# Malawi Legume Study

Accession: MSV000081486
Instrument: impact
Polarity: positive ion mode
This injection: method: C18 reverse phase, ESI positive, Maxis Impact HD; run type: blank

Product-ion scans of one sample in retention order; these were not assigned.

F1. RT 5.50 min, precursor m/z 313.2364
313.233 : 999
280.228 : 73
267.150 : 65
235.201 : 56
205.055 : 70
181.083 : 85
150.068 : 60
149.059 : 406
141.163 : 70
104.048 : 63

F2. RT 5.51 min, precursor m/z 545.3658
545.367 : 999
525.004 : 100
413.146 : 75
357.164 : 83
356.971 : 75
342.992 : 72
291.110 : 72
268.878 : 86
177.140 : 83
143.027 : 70

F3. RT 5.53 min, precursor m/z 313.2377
313.234 : 999
311.266 : 88
311.203 : 71
264.957 : 71
248.241 : 66
189.035 : 114
180.080 : 100
157.086 : 71
149.060 : 734
144.047 : 80

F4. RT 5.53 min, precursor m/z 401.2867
401.288 : 999
399.307 : 110
342.146 : 57
341.167 : 61
315.922 : 70
295.366 : 67
274.929 : 57
220.025 : 57
147.041 : 80
119.086 : 63

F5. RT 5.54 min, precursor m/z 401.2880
401.289 : 999
399.313 : 149
367.000 : 78
359.165 : 56
340.156 : 47
317.994 : 49
306.764 : 52
291.011 : 67
204.149 : 49
123.938 : 54

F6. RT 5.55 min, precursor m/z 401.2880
401.289 : 999
399.311 : 165
399.187 : 68
390.481 : 56
390.397 : 56
372.035 : 54
368.193 : 54
293.997 : 87
285.026 : 64
213.049 : 74

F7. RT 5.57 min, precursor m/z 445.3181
445.315 : 999
427.525 : 95
425.226 : 144
419.186 : 118
401.001 : 127
391.005 : 111
389.279 : 108
385.097 : 131
381.207 : 121
292.968 : 91

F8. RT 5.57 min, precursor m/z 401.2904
401.289 : 999
399.314 : 108
384.002 : 71
369.022 : 58
225.156 : 54
197.003 : 50
193.998 : 47
180.011 : 65
175.974 : 56
161.073 : 63

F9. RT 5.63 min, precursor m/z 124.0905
84.045 : 999
83.060 : 687

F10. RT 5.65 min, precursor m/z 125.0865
112.035 : 500
84.951 : 999
84.043 : 431
83.059 : 681

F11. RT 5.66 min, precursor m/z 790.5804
790.584 : 999
788.681 : 506
686.997 : 363
680.016 : 389
571.856 : 402
425.313 : 441
205.049 : 363
184.073 : 532
160.140 : 376
117.090 : 973

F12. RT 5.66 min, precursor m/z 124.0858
124.087 : 999
107.060 : 56
84.046 : 86
83.057 : 70

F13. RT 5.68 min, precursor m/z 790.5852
790.581 : 847
690.929 : 379
365.979 : 417
349.261 : 417
323.191 : 455
184.071 : 468
168.038 : 999
140.066 : 480
117.083 : 367
87.974 : 379

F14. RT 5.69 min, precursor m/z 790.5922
790.598 : 999
731.039 : 124
623.125 : 100
581.431 : 136
554.071 : 104
493.920 : 108
407.316 : 112
196.021 : 112
117.092 : 204
97.064 : 152

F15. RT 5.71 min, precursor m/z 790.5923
790.589 : 999
787.660 : 220
765.932 : 187
537.711 : 225
234.186 : 209
189.112 : 176
175.126 : 176
168.038 : 340
117.092 : 351
87.042 : 187

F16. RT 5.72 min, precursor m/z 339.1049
337.104 : 999
337.046 : 36
336.253 : 49
314.916 : 36
300.122 : 47
273.009 : 45
271.094 : 35
255.198 : 38
213.977 : 39
95.084 : 36

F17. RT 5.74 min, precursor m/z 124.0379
124.035 : 999
113.944 : 188
84.054 : 247
81.063 : 352

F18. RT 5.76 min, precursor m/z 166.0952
166.097 : 722
148.091 : 71
125.070 : 200
124.088 : 999
120.976 : 60
109.029 : 46
108.009 : 83
84.958 : 417
83.057 : 97
81.043 : 71

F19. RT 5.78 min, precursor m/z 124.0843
124.087 : 999
83.060 : 44
80.057 : 30

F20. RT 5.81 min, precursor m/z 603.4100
603.408 : 999
582.018 : 94
580.037 : 83
555.935 : 86
526.983 : 111
413.944 : 83
342.303 : 233
341.344 : 92
341.303 : 355
155.009 : 117

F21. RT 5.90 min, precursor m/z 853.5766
853.589 : 999
790.116 : 124
669.036 : 97
597.052 : 76
499.902 : 106
479.294 : 82
383.117 : 85
301.156 : 82
265.154 : 109
177.085 : 76

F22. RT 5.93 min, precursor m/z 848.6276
848.637 : 719
845.439 : 500
833.591 : 579
738.018 : 759
585.528 : 480
367.277 : 999
299.026 : 480
222.991 : 539
158.963 : 559
95.083 : 500

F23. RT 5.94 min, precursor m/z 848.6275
848.618 : 999
837.836 : 291
809.992 : 242
733.022 : 281
708.045 : 291
526.267 : 223
453.049 : 242
291.225 : 291
218.074 : 320
175.133 : 417

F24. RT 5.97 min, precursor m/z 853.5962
853.588 : 999
791.148 : 71
674.905 : 83
568.818 : 71
497.716 : 68
354.031 : 78
328.101 : 71
199.116 : 71
147.981 : 76
142.938 : 66

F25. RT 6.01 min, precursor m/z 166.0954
166.097 : 999
163.961 : 64
148.079 : 80
143.999 : 66
138.992 : 93
133.979 : 66
125.983 : 130
124.088 : 922
99.945 : 77
84.957 : 82

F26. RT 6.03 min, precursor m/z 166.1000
166.096 : 428
162.005 : 99
143.996 : 70
142.965 : 62
125.095 : 73
125.074 : 96
124.086 : 999
107.054 : 47
85.043 : 106
83.058 : 67

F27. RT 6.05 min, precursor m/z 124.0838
124.086 : 999
111.021 : 42

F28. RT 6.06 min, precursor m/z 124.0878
124.087 : 999
83.058 : 24

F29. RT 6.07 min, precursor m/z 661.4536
661.453 : 999
628.549 : 92
612.979 : 82
572.983 : 92
565.614 : 115
522.527 : 139
352.109 : 86
350.265 : 82
169.027 : 109
168.042 : 99

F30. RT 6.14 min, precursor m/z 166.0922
148.090 : 175
143.999 : 146
139.087 : 97
138.056 : 83
124.087 : 999
124.062 : 122
84.957 : 161
83.062 : 78

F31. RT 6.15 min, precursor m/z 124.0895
124.087 : 999
107.064 : 16
84.042 : 16
83.060 : 38

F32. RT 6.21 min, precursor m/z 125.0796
102.973 : 885
84.959 : 999
83.059 : 742

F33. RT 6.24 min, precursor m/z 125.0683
109.057 : 599
107.060 : 999
102.972 : 828
84.957 : 599
84.054 : 770

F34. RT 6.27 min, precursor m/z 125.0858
125.083 : 999
102.974 : 333
84.051 : 246
83.061 : 398

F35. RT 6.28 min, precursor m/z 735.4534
735.453 : 999
701.314 : 81
690.458 : 117
689.442 : 90
470.478 : 81
373.896 : 99
339.294 : 90
225.135 : 90
184.071 : 233
87.044 : 78

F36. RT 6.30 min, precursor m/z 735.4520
735.451 : 999
689.460 : 82
630.091 : 51
622.916 : 55
594.572 : 53
203.128 : 58
185.081 : 51
184.072 : 102
159.002 : 69
120.018 : 64

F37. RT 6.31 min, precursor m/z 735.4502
735.450 : 999
690.450 : 57
689.446 : 53
666.793 : 59
591.567 : 84
486.162 : 71
221.145 : 55
184.070 : 82
168.084 : 61
120.965 : 51

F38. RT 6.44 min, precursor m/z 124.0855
124.086 : 999
107.060 : 15
83.060 : 15

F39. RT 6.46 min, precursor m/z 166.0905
151.010 : 51
125.094 : 120
125.071 : 57
124.085 : 999
124.063 : 43
122.913 : 47
102.972 : 41
84.961 : 35
84.044 : 47

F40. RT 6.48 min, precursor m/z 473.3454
473.345 : 999
412.028 : 106
404.954 : 89
401.075 : 99
253.095 : 83
253.043 : 83
251.042 : 89
161.100 : 99
154.943 : 99
149.022 : 83

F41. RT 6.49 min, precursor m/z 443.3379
443.336 : 999
409.306 : 89
384.711 : 83
336.065 : 95
333.003 : 80
311.045 : 86
279.235 : 100
261.979 : 74
184.985 : 89
181.081 : 86

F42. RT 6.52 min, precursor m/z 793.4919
791.604 : 519
791.504 : 519
789.544 : 538
773.580 : 500
748.482 : 576
747.508 : 999
747.447 : 500
532.912 : 711
501.964 : 576
364.082 : 576

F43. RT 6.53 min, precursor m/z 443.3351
443.332 : 999
441.350 : 44
368.173 : 42
360.991 : 50
329.978 : 46
325.044 : 46
314.217 : 44
268.276 : 50
233.095 : 68
120.995 : 54

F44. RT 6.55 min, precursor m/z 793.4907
791.256 : 293
770.890 : 348
747.492 : 999
701.526 : 304
671.140 : 282
667.556 : 282
312.265 : 304
180.020 : 380
155.005 : 304
140.044 : 326

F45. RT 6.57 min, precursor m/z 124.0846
124.086 : 999
108.956 : 18
84.042 : 27
83.060 : 25

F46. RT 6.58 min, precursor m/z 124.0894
124.087 : 999
107.061 : 14
106.041 : 21
101.952 : 15

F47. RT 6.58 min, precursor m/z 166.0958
166.099 : 671
163.030 : 69
151.094 : 92
149.079 : 73
148.086 : 78
125.081 : 92
124.088 : 999
123.085 : 69
84.043 : 80
80.948 : 71

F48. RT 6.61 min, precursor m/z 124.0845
124.086 : 999
92.945 : 23

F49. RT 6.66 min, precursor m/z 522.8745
510.427 : 445
491.561 : 336
450.903 : 336
421.273 : 307
354.302 : 326
341.308 : 445
281.110 : 346
273.205 : 495
184.072 : 999
117.088 : 415

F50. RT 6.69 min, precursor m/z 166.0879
151.011 : 202
149.073 : 130
137.103 : 130
126.066 : 184
125.089 : 99
125.069 : 130
124.086 : 999
84.958 : 103
83.051 : 130
80.950 : 94

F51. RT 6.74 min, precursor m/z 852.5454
852.534 : 999
848.563 : 142
805.519 : 254
800.965 : 129
749.298 : 121
686.117 : 137
673.919 : 125
333.220 : 125
198.087 : 117
190.059 : 142

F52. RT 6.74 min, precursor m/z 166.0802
150.066 : 90
148.087 : 60
143.997 : 90
125.090 : 57
125.070 : 212
124.087 : 999
84.962 : 47
84.076 : 45
81.041 : 57

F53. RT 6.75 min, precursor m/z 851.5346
851.533 : 999
849.590 : 100
848.631 : 86
848.586 : 67
847.575 : 186
805.531 : 102
530.981 : 67
458.999 : 65
278.952 : 73
87.042 : 78

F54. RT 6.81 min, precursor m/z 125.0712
125.070 : 999
84.962 : 267
83.058 : 75

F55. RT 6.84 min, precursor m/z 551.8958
535.385 : 674
506.278 : 604
437.208 : 627
346.890 : 581
233.173 : 674
232.829 : 743
195.104 : 581
184.070 : 999
182.902 : 697
118.090 : 651

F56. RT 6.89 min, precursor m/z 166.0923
163.977 : 57
149.075 : 137
148.072 : 123
125.074 : 61
124.087 : 999
85.040 : 64
84.044 : 52
81.027 : 73

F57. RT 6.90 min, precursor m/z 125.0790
109.040 : 488
84.962 : 999
84.046 : 488
83.062 : 710
80.048 : 466

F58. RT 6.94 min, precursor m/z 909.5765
909.580 : 999
907.705 : 81
906.650 : 107
905.613 : 195
822.930 : 71
799.594 : 62
586.831 : 62
568.858 : 59
226.115 : 114
196.937 : 71

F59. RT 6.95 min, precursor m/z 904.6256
904.623 : 999
878.990 : 199
727.192 : 180
662.774 : 168
489.165 : 180
327.043 : 168
323.915 : 174
286.993 : 155
283.954 : 155
223.098 : 155

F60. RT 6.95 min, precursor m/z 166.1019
148.083 : 63
143.998 : 79
125.069 : 334
124.087 : 999
102.973 : 86
84.956 : 76
83.062 : 76
81.071 : 79
